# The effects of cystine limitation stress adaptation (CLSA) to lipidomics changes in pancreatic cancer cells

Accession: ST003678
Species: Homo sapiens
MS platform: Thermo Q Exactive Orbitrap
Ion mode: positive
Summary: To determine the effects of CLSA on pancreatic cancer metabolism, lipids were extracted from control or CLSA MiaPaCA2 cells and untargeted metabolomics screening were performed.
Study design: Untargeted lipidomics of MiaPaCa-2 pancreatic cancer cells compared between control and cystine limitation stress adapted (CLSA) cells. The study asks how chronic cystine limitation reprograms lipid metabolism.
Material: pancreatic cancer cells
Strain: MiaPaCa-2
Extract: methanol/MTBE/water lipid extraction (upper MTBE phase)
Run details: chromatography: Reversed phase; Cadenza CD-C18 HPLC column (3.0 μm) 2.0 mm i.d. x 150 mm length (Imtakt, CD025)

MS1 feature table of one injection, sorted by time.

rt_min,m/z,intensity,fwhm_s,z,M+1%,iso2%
0.10,144.175,3.9e6,12,-,-,-
0.16,167.154,1.2e6,57,-,-,-
0.37,488.286,3.7e5,92,-,-,-
0.42,278.196,3.9e5,7,-,-,-
0.49,372.311,3.5e5,55,-,-,-
0.51,530.333,3.5e5,46,-,-,-
0.54,227.248,3.8e5,11,-,-,-
0.57,237.170,3.6e5,86,-,-,-
0.74,144.175,4.4e6,16,-,-,-
0.79,494.260,3.3e5,18,-,-,-
0.83,444.332,3.5e5,48,-,-,-
0.83,442.316,3.5e5,57,-,-,-
0.87,182.985,4.0e6,10,-,-,-
0.87,144.982,1.0e6,10,-,-,-
0.87,184.986,7.3e5,13,-,-,-
0.87,303.236,3.4e5,32,-,-,-
0.91,158.190,3.1e6,375,-,-,-
0.99,378.300,3.5e5,20,-,-,-
1.24,486.343,4.0e5,59,-,-,-
1.53,184.986,3.5e5,24,-,-,-
1.81,423.276,4.9e5,11,-,-,-
1.87,388.254,5.8e6,12,-,-,-
1.87,305.051,5.6e6,12,-,-,-
1.87,204.123,5.6e6,18,-,-,-
1.87,241.095,5.0e6,12,-,-,-
1.87,256.176,4.9e6,12,-,-,-
1.87,432.281,4.7e6,12,-,-,-
1.87,157.170,4.5e6,16,-,-,-
1.87,272.186,4.3e6,29,-,-,-
1.87,476.307,4.1e6,12,-,-,-
1.87,188.176,3.9e6,16,-,-,-
1.87,239.149,3.7e6,16,-,-,-
1.87,599.391,3.6e6,12,-,-,-
1.87,314.092,3.6e6,12,-,-,-
1.87,170.081,3.2e6,12,-,-,-
1.87,520.333,3.2e6,12,-,-,-
1.87,383.168,3.2e6,12,-,-,-
1.87,216.196,2.7e6,19,-,-,-
1.87,158.154,2.6e6,12,-,-,-
1.87,333.181,2.6e6,13,-,-,-
